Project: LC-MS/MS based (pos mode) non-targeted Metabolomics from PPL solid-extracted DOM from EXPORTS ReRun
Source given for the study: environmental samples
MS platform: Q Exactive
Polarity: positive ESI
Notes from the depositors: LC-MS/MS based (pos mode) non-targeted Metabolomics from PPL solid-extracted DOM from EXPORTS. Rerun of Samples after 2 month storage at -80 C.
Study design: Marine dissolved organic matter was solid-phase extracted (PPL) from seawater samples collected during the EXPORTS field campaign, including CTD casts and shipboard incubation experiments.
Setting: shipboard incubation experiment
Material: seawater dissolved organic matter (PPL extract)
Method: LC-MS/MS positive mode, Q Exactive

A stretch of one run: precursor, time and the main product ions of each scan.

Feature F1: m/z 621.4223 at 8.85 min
74.0970;1.000 | 93.0207;0.026 | 125.8870;0.034 | 147.1856;0.050 | 183.1621;0.400 | 185.1591;0.119 | 223.2203;0.047 | 303.3314;0.032

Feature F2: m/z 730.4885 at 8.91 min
52.9263;0.022 | 74.0970;1.000 | 147.1854;0.096 | 183.1622;0.880 | 185.1586;0.146 | 292.2295;0.033 | 294.2247;0.044

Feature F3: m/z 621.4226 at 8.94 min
57.0704;0.025 | 74.0970;1.000 | 133.9868;0.027 | 147.1851;0.088 | 183.1622;0.482 | 185.1593;0.123 | 217.8060;0.064 | 217.8326;0.096 | 246.0954;0.029 | 255.7664;0.023 | 303.3314;0.036

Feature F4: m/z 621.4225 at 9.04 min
74.0970;1.000 | 76.9102;0.024 | 88.0848;0.032 | 147.1853;0.077 | 183.1622;0.518 | 185.1591;0.105 | 206.8263;0.028 | 219.9496;0.108 | 303.3249;0.034 | 370.2557;0.030 | 590.0491;0.030

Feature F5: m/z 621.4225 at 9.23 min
51.9091;0.028 | 57.0706;0.036 | 74.0970;1.000 | 88.9869;0.026 | 147.1853;0.050 | 183.1623;0.334 | 185.1584;0.088 | 263.7852;0.024 | 303.3304;0.033 | 607.2565;0.031

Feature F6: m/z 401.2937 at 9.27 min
57.0706;0.039 | 60.8866;0.028 | 71.0497;0.032 | 74.0970;1.000 | 81.0707;0.029 | 93.0705;0.044 | 135.0806;0.047 | 147.1862;0.037 | 175.0772;0.036 | 183.1622;0.136 | 257.2843;0.029 | 343.1299;0.108 | 343.1806;0.041

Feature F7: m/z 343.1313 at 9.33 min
57.0706;0.044 | 67.0548;0.076 | 77.0056;0.056 | 79.0547;0.044 | 81.0704;0.069 | 83.0493;0.055 | 93.0700;0.089 | 95.0160;0.129 | 95.0859;0.113 | 107.0853;0.052 | 109.1010;0.079 | 114.9902;0.048 | 119.0852;0.053 | 123.1165;0.057 | 131.0867;0.043 | 157.1008;0.045 | 173.0949;0.058 | 209.1319;0.072 | 237.1651;0.053 | 297.1877;0.055 | 343.1307;1.000

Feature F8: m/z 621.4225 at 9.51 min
74.0970;1.000 | 147.1854;0.110 | 183.1623;0.474 | 185.1594;0.111 | 221.8194;0.062 | 506.2964;0.032 | 510.4989;0.033

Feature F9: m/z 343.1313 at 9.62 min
60.9765;0.048 | 74.0968;0.079 | 81.0702;0.116 | 83.0862;0.073 | 93.0704;0.055 | 95.0157;0.060 | 95.0857;0.106 | 109.1012;0.064 | 131.0854;0.056 | 135.1171;0.058 | 157.1010;0.081 | 181.1002;0.057 | 195.1197;0.060 | 219.9058;0.190 | 240.2348;0.054 | 241.1208;0.055 | 283.1682;0.078 | 343.1311;1.000

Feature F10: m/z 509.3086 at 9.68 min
57.0707;0.074 | 74.0970;0.452 | 126.1380;0.056 | 127.0369;0.103 | 133.1009;0.070 | 171.0621;0.073 | 278.8518;0.057 | 351.1930;0.062 | 509.3114;1.000

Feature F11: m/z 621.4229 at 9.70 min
57.0705;0.030 | 74.0970;1.000 | 147.1849;0.098 | 183.1623;0.513 | 185.1586;0.104 | 202.0121;0.032 | 220.8747;0.047 | 220.8993;0.049 | 238.0310;0.028 | 353.4362;0.030 | 422.4112;0.028

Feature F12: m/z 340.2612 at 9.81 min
57.0706;0.113 | 74.0970;1.000 | 98.9847;0.354 | 155.0465;0.038 | 219.2135;0.064 | 303.3252;0.020

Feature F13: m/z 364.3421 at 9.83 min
57.0706;0.140 | 68.9085;0.032 | 70.9318;0.029 | 74.0970;1.000 | 303.3363;0.045

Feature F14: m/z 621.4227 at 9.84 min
69.0446;0.024 | 74.0970;1.000 | 147.1858;0.091 | 183.1623;0.416 | 185.1593;0.103 | 281.1755;0.021 | 621.4220;0.176

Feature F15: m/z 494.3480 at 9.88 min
57.0706;0.114 | 74.0971;1.000

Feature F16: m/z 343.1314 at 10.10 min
50.9323;0.031 | 67.0549;0.052 | 74.0972;0.037 | 81.0705;0.067 | 95.0859;0.034 | 105.0337;0.121 | 109.1014;0.036 | 119.0501;0.043 | 121.1015;0.045 | 163.0750;0.052 | 325.1783;0.033 | 343.1315;1.000

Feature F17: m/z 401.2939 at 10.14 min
57.0706;0.052 | 65.0382;0.024 | 74.0970;1.000 | 80.9482;0.079 | 93.0701;0.025 | 133.1011;0.029 | 147.1862;0.037 | 151.0732;0.025 | 183.1620;0.119 | 189.8209;0.026 | 270.0953;0.026 | 343.1314;0.335

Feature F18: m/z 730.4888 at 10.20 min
74.0970;1.000 | 147.1855;0.133 | 183.1623;0.799 | 185.1593;0.170 | 218.1868;0.069 | 218.2126;0.043 | 292.2260;0.034 | 484.1903;0.020

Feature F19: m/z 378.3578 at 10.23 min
57.0706;0.105 | 74.0970;1.000 | 217.9137;0.110 | 242.9908;0.163 | 303.3322;0.029

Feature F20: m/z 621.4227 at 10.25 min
57.0704;0.027 | 74.0970;1.000 | 75.1002;0.023 | 80.9489;0.026 | 147.1856;0.107 | 183.1624;0.353 | 185.1586;0.099 | 241.2032;0.024 | 303.3445;0.036 | 589.3778;0.028 | 606.5893;0.033 | 621.4208;0.037

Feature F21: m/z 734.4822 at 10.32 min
74.0971;1.000 | 80.9484;0.066 | 127.0760;0.037 | 147.1851;0.088 | 176.9789;0.048 | 183.1625;0.336 | 184.0733;0.044 | 185.1596;0.438 | 303.3354;0.087 | 305.3117;0.042 | 405.2815;0.041

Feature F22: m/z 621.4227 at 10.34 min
74.0970;1.000 | 147.1857;0.107 | 183.1623;0.586 | 185.1597;0.152 | 220.2643;0.068

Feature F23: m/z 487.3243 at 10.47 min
74.0970;0.110 | 80.9486;0.059 | 85.1005;0.028 | 134.8512;0.024 | 227.1316;0.024 | 295.8227;0.026 | 371.1620;0.103 | 429.3188;0.162 | 487.3286;1.000

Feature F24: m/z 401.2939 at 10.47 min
57.0706;0.029 | 74.0970;1.000 | 80.9485;0.034 | 147.1850;0.027 | 183.1623;0.117 | 218.1230;0.114 | 303.3276;0.025 | 343.1289;0.071 | 343.2221;0.022

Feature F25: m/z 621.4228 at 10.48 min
74.0970;1.000 | 147.1855;0.092 | 183.1622;0.519 | 185.1595;0.131 | 217.8764;0.046 | 217.9033;0.072 | 303.3279;0.023

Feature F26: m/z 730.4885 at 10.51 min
57.0704;0.020 | 74.0970;1.000 | 147.1859;0.144 | 183.1623;0.821 | 185.1591;0.150 | 219.2122;0.079 | 292.2262;0.031 | 294.2234;0.021 | 401.2949;0.029

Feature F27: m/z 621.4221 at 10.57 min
74.0971;1.000 | 147.1855;0.090 | 183.1623;0.489 | 185.1591;0.118

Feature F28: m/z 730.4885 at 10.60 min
74.0970;1.000 | 147.1855;0.152 | 183.1622;0.863 | 185.1593;0.158 | 218.0650;0.047 | 218.0912;0.021 | 255.2319;0.053 | 292.2282;0.059 | 294.2253;0.024 | 401.2939;0.032 | 403.2917;0.029

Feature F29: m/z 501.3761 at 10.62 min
57.0706;0.022 | 61.0405;0.020 | 74.0971;0.129 | 80.9485;0.056 | 157.9756;0.022 | 211.9255;0.020 | 261.1310;0.318 | 269.0781;0.028 | 303.3171;0.026 | 319.1385;0.065 | 501.3810;1.000

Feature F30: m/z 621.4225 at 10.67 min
74.0970;1.000 | 147.1857;0.084 | 183.1623;0.503 | 185.1592;0.128 | 222.8867;0.039

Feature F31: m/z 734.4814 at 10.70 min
55.9183;0.035 | 57.0707;0.050 | 74.0970;1.000 | 80.9484;0.055 | 106.0533;0.033 | 119.9325;0.038 | 140.8308;0.035 | 140.9041;0.036 | 147.1853;0.105 | 183.1622;0.408 | 185.1590;0.431 | 190.8788;0.032 | 200.1122;0.040 | 210.0014;0.033 | 217.1761;0.333 | 303.3140;0.061 | 404.2672;0.036 | 417.4841;0.038 | 502.3416;0.035 | 630.7875;0.043

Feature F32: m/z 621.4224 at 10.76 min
74.0970;1.000 | 147.1855;0.105 | 183.1623;0.542 | 185.1593;0.136

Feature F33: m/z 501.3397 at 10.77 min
74.0970;0.403 | 80.9483;0.059 | 124.0075;0.051 | 245.9288;0.050 | 303.3410;0.058 | 456.6970;0.047 | 501.3328;1.000

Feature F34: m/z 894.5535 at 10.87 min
74.0970;0.979 | 93.0130;0.039 | 147.1855;0.159 | 183.1623;1.000 | 185.1591;0.276 | 221.1271;0.131 | 226.0699;0.043 | 238.7702;0.043 | 292.2281;0.080 | 294.2247;0.097 | 303.3250;0.042 | 320.2652;0.043 | 401.2931;0.170 | 403.2921;0.227 | 626.2733;0.039

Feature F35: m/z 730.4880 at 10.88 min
74.0970;1.000 | 147.1856;0.134 | 183.1622;0.915 | 185.1592;0.179 | 292.2282;0.047 | 401.2950;0.030 | 403.2892;0.022

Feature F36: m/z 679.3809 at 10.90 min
57.0706;0.045 | 74.0970;1.000 | 96.0786;0.037 | 132.0551;0.431 | 134.0523;0.068 | 183.1622;0.105 | 185.1595;0.031 | 205.1445;0.080 | 241.1205;0.105 | 243.1159;0.026 | 303.3427;0.026 | 350.1867;0.033 | 352.1835;0.040

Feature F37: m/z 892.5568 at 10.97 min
74.0970;0.762 | 147.1855;0.138 | 183.1623;1.000 | 185.1593;0.113 | 238.8099;0.042 | 270.2202;0.039 | 292.2284;0.116 | 294.2261;0.049 | 303.3150;0.048 | 401.2937;0.202 | 403.2934;0.109 | 455.3392;0.045 | 661.9844;0.042 | 732.7910;0.040

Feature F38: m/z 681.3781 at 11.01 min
57.0707;0.034 | 74.0970;1.000 | 75.1005;0.030 | 82.1112;0.023 | 88.9345;0.021 | 96.0786;0.030 | 132.0553;0.446 | 134.0521;0.198 | 161.0700;0.024 | 183.1628;0.066 | 185.1598;0.040 | 205.1444;0.070 | 207.1427;0.031 | 241.1208;0.043 | 243.1179;0.068 | 260.9201;0.024 | 352.1843;0.050

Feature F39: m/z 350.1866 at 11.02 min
50.0648;0.037 | 74.0970;1.000 | 80.9483;0.060 | 96.0789;0.131 | 132.0550;0.584 | 236.7363;0.034 | 300.0060;0.037

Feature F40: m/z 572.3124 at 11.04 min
57.0704;0.049 | 74.0970;1.000 | 89.0601;0.047 | 96.0787;0.070 | 103.9738;0.039 | 132.0551;0.595 | 134.0523;0.322 | 183.1615;0.085 | 205.1438;0.083 | 494.4935;0.042
